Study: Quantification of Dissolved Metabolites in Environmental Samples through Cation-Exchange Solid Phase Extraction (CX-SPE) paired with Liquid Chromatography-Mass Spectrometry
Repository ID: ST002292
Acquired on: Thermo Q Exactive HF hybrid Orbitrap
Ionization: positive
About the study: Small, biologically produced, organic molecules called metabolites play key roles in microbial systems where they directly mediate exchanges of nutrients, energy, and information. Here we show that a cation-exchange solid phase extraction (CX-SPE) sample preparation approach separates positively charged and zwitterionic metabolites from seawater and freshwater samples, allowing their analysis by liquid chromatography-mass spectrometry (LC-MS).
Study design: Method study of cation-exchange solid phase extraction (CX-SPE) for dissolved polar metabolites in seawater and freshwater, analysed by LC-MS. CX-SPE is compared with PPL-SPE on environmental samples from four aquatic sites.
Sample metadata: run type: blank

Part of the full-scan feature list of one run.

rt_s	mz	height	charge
454	213.123	5.2e5	-
455	119.992	1.7e5	-
457	181.011	8.8e7	-
457	180.008	1.6e6	-
457	239.065	1.2e6	1
457	183.016	3.4e5	-
457	140.034	1.4e5	-
457	165.988	1.3e5	-
458	110.072	1.8e5	-
460	60.058	3.8e5	-
460	128.954	2.1e5	-
460	213.094	1.7e5	-
461	212.095	3.7e7	1
463	60.058	4.0e5	-
463	291.112	1.3e5	1
464	130.159	2.1e5	-
465	102.092	1.9e5	-
466	118.087	6.5e5	1
470	100.076	2.3e5	-
470	96.064	1.6e5	-
470	230.048	1.5e5	-
475	62.982	1.8e5	-
483	60.058	3.7e5	-
484	128.954	2.4e5	-
490	100.076	1.8e5	-
491	60.058	3.4e5	-
492	412.390	2.7e5	-
493	139.050	2.1e5	1
495	60.058	3.8e5	-
496	100.076	1.9e5	-
497	87.092	1.9e7	-
497	111.092	1.5e7	-
497	112.087	8.3e6	1
497	101.071	8.2e6	-
497	73.077	8.1e6	-
497	97.077	7.6e6	-
497	181.012	6.9e6	1
497	98.072	5.0e6	-
497	85.077	4.3e6	-
497	113.108	4.1e6	-
497	124.087	3.4e6	1
497	83.061	2.4e6	1
497	126.103	2.3e6	-
497	186.124	2.2e6	1
497	129.102	2.2e6	-
497	110.072	1.7e6	-
497	99.092	1.5e6	-
497	115.087	1.4e6	-
497	140.082	1.4e6	-
497	154.098	1.3e6	-
497	109.076	1.2e6	1
497	122.072	1.2e6	-
497	136.087	1.1e6	-
497	151.098	1.1e6	-
497	103.087	9.8e5	-
497	127.087	9.7e5	-
497	138.103	9.2e5	-
497	102.067	9.0e5	-
497	163.098	8.8e5	-
497	150.103	8.2e5	-
497	165.114	7.8e5	-
497	168.113	7.6e5	-
497	139.098	7.5e5	-
497	113.071	7.1e5	-
497	100.087	6.5e5	-
497	117.103	6.4e5	-
497	125.082	6.2e5	-
497	140.118	6.1e5	-
497	149.082	5.8e5	-
497	125.071	5.7e5	-
497	145.097	5.7e5	-
497	142.098	5.6e5	-
497	178.109	5.4e5	-
497	152.118	5.3e5	-
497	89.072	5.2e5	-
497	190.109	5.2e5	-
497	167.093	4.9e5	-
497	125.108	4.9e5	-
497	99.056	4.9e5	-
497	175.098	4.8e5	-
497	128.082	4.7e5	-
497	126.066	4.5e5	-
497	84.056	4.4e5	-
497	131.082	4.4e5	-
497	166.098	4.4e5	-
497	148.087	4.4e5	-
497	177.114	4.2e5	-
497	96.045	4.2e5	-
497	141.102	4.1e5	-
497	170.129	4.0e5	-
497	117.066	3.9e5	-
497	143.118	3.8e5	-
497	152.082	3.8e5	-
497	75.056	3.7e5	-
497	170.093	3.7e5	-
497	139.087	3.7e5	-
497	114.067	3.6e5	-
497	139.123	3.6e5	-
497	70.066	3.3e5	-
497	207.124	3.3e5	-
497	86.061	3.2e5	-
497	180.113	3.2e5	-
497	156.077	3.1e5	-
497	195.124	3.0e5	-
497	123.092	3.0e5	-
497	100.051	2.9e5	-
497	189.114	2.7e5	-
497	184.108	2.7e5	-
497	216.125	2.5e5	-
497	138.066	2.5e5	-
497	141.113	2.5e5	-
497	176.093	2.5e5	-
497	153.102	2.5e5	-
497	231.134	2.4e5	1
497	134.071	2.3e5	-
497	162.103	2.2e5	-
497	143.082	2.2e5	-
497	153.077	2.2e5	-
497	191.129	2.1e5	-
497	232.120	2.0e5	-
497	157.097	1.9e5	-
497	144.077	1.8e5	-
497	239.065	1.8e5	-
497	187.108	1.8e5	-
497	198.124	1.8e5	-
497	195.088	1.7e5	-
497	96.056	1.7e5	-
497	229.119	1.7e5	-
497	168.077	1.6e5	-
497	137.107	1.6e5	-
497	137.071	1.6e5	-
497	160.108	1.4e5	-
497	121.076	1.4e5	-
497	230.140	1.4e5	-
497	381.110	1.4e5	-
497	107.061	1.4e5	-
497	169.097	1.3e5	-
497	187.119	1.3e5	-
497	246.135	1.3e5	-
498	81.045	2.0e5	-
498	71.061	1.7e5	-
502	117.114	2.6e5	1
502	199.038	1.8e5	-
502	197.040	1.7e5	-
503	60.058	4.1e5	-
504	62.061	2.5e5	-
509	447.159	1.4e5	-
510	445.165	1.8e6	-
510	339.621	1.8e5	-
511	213.094	1.6e5	-
515	412.390	1.3e5	-
516	87.092	8.1e6	-
516	111.092	4.6e6	-
516	73.077	4.6e6	-
516	101.071	3.7e6	-
516	97.077	2.7e6	-
516	98.072	2.1e6	-
516	181.012	1.9e6	-
516	85.077	1.8e6	-
516	113.108	1.0e6	1
516	126.103	9.8e5	-
516	129.102	7.2e5	-
516	110.072	7.2e5	1
516	99.092	6.0e5	-
516	140.082	5.7e5	-
516	115.087	5.6e5	-
516	154.098	5.5e5	-
516	103.087	4.9e5	-
516	127.087	4.4e5	-
516	102.067	4.3e5	-
516	122.072	4.3e5	-
516	137.082	4.2e5	-
516	136.087	4.2e5	-
516	151.098	4.2e5	-
516	113.071	3.5e5	-
516	150.103	3.3e5	-
516	163.098	3.2e5	-
516	138.103	3.2e5	-
516	165.114	3.2e5	-
516	100.087	2.9e5	-
516	142.098	2.8e5	-
516	139.098	2.7e5	-
516	89.072	2.6e5	-
516	168.113	2.6e5	-
516	128.082	2.4e5	-
516	149.082	2.4e5	-
516	126.066	2.3e5	-
516	140.118	2.3e5	-
516	117.103	2.3e5	-
516	145.097	2.3e5	-
516	190.109	2.3e5	-
516	166.098	2.2e5	-
516	167.093	2.2e5	-
516	178.109	2.1e5	-
516	84.056	2.1e5	-
516	62.982	2.1e5	-
516	117.066	2.0e5	-
516	70.066	2.0e5	-
516	164.093	2.0e5	-
516	131.082	2.0e5	-
516	152.118	1.8e5	-
516	148.087	1.8e5	-
516	81.045	1.7e5	-
516	114.067	1.7e5	-
516	175.098	1.7e5	-
516	152.082	1.7e5	-
516	96.045	1.7e5	-
516	156.077	1.5e5	-
516	202.109	1.5e5	-
516	141.102	1.5e5	-
516	113.083	1.5e5	-
516	139.087	1.4e5	-
516	195.124	1.4e5	-
516	182.129	1.4e5	-
516	172.108	1.3e5	-
516	207.124	1.3e5	-
516	108.056	1.2e5	-
522	236.073	2.6e5	-
522	62.061	2.4e5	-
526	60.058	4.2e5	-
526	127.073	1.6e5	-
527	270.148	1.7e6	-
527	128.954	2.7e5	-
527	109.076	1.8e5	-
531	122.081	1.1e6	1
531	333.169	1.2e5	-
532	95.025	1.6e5	-
534	111.092	1.8e6	1
534	97.077	1.1e6	1
534	126.103	4.8e5	-
534	113.108	4.5e5	-
534	114.103	3.5e5	-
534	75.056	2.8e5	-
534	109.076	2.7e5	-
534	100.076	1.8e5	-
534	122.072	1.6e5	-
534	153.114	1.2e5	-
534	87.092	3.6e6	-
534	73.077	2.2e6	1
534	101.071	1.6e6	-
534	98.072	9.4e5	-
534	85.077	8.2e5	-
534	130.098	2.7e5	-
534	103.087	2.5e5	-
534	129.102	2.5e5	-
534	102.067	2.5e5	-
534	99.092	2.4e5	-
534	115.087	2.4e5	-
534	140.082	2.3e5	-
534	128.118	2.0e5	-
534	154.098	1.7e5	-
534	81.045	1.7e5	-
534	127.087	1.6e5	-
534	136.087	1.5e5	-
534	137.082	1.5e5	-
534	89.072	1.4e5	-
534	144.113	1.4e5	-
534	100.087	1.4e5	-
534	151.098	1.4e5	-
534	117.066	1.2e5	-
537	128.954	2.9e5	-
537	271.152	1.8e5	-
540	62.061	2.6e5	-
541	87.092	8.7e5	-
546	100.076	1.9e5	-
547	446.168	2.9e5	-
549	87.092	1.4e6	-
549	73.077	1.0e6	-
549	101.071	6.8e5	-
549	85.077	3.4e5	-
549	140.082	1.3e5	-
551	62.061	2.7e5	-
552	111.092	8.5e5	-
553	112.040	1.4e5	-
554	292.036	2.4e5	1
554	503.124	1.7e5	1
555	104.071	8.7e5	-
555	60.058	4.4e5	-
556	117.114	4.0e5	1
556	153.090	3.0e5	-
560	87.092	3.4e6	1
560	73.077	2.2e6	-
560	101.071	1.5e6	-
560	111.092	1.4e6	-
560	97.077	8.8e5	-
560	98.072	8.0e5	-
560	85.077	7.7e5	-
560	126.103	4.6e5	-
560	113.108	3.8e5	-
560	114.103	2.9e5	-
560	130.098	2.8e5	-
560	125.082	2.7e5	-
560	103.087	2.6e5	-
560	102.067	2.5e5	-
560	129.102	2.5e5	-
560	140.082	2.3e5	-
560	115.087	2.3e5	-
560	99.092	2.0e5	-
560	154.098	1.8e5	-
560	127.087	1.7e5	-
560	89.072	1.6e5	-
560	100.087	1.5e5	-
560	137.082	1.5e5	-
560	117.066	1.4e5	-
560	153.114	1.4e5	-
560	136.087	1.4e5	-
560	116.082	1.4e5	-
560	122.072	1.4e5	-
560	144.113	1.4e5	-
560	150.103	1.4e5	-
561	60.058	4.8e5	-
563	194.118	8.5e5	1
570	234.077	5.7e6	-
570	102.092	1.7e5	-
571	87.092	1.2e6	-
571	60.045	8.5e5	-
571	73.077	8.2e5	-
571	85.077	3.0e5	-
571	100.076	2.1e5	1
572	60.058	4.4e5	-
573	235.081	4.5e5	-
578	87.092	6.6e5	-
578	73.077	5.3e5	-
578	85.077	2.0e5	-
580	87.056	1.7e5	-
582	250.051	8.0e5	-
590	110.072	1.3e5	-
600	60.045	9.5e5	-
603	81.045	1.5e5	-
617	60.058	4.9e5	-
618	60.045	9.2e5	-
620	130.047	8.3e5	1
621	130.123	2.8e5	-
625	91.030	2.1e5	-
633	367.094	1.3e7	1
633	87.092	1.1e7	-
633	73.077	6.2e6	-
633	111.092	3.9e6	-
633	101.071	3.0e6	-
633	97.077	2.5e6	-
633	85.077	2.0e6	-
633	98.072	1.5e6	-
633	113.108	1.3e6	-
633	126.103	9.2e5	-
633	114.103	8.4e5	-
633	99.092	6.3e5	-
633	130.098	6.0e5	-
633	129.102	5.6e5	-
633	103.087	5.5e5	-
633	110.072	5.4e5	-
633	181.012	5.3e5	-
633	102.067	5.1e5	-
633	115.087	4.9e5	-
633	109.076	4.3e5	-
633	140.082	3.9e5	-
633	100.087	3.6e5	-
633	117.114	3.5e5	-
633	113.071	3.4e5	-
633	127.087	3.3e5	-
633	154.098	3.3e5	-
633	75.056	3.1e5	-
633	125.082	3.1e5	-
633	140.118	2.9e5	-
633	117.066	2.9e5	-
633	89.071	2.8e5	-
633	116.082	2.7e5	-
633	138.103	2.6e5	-
633	136.087	2.6e5	-
633	117.103	2.5e5	-
633	122.072	2.4e5	-
633	168.113	2.4e5	-
633	151.098	2.4e5	-
633	131.082	2.3e5	-
633	340.083	2.3e5	-
633	169.108	2.3e5	-
633	137.082	2.3e5	-
633	150.103	2.3e5	-
633	128.082	2.3e5	-
633	142.098	2.3e5	-
633	126.066	2.2e5	-
633	70.066	2.0e5	-
633	99.067	2.0e5	-
633	84.056	1.9e5	-
633	165.114	1.8e5	-
633	71.061	1.8e5	-
633	145.097	1.8e5	-
633	163.098	1.6e5	-
633	212.033	1.6e5	-
633	152.118	1.6e5	-
633	114.067	1.5e5	-
633	167.093	1.5e5	-
633	170.129	1.4e5	-
633	166.098	1.3e5	-
633	100.051	1.3e5	-
633	146.093	1.3e5	-
639	60.045	9.8e5	-
646	97.077	2.6e5	-
652	60.058	4.7e5	-
655	405.200	1.4e5	-
657	91.030	2.0e5	-
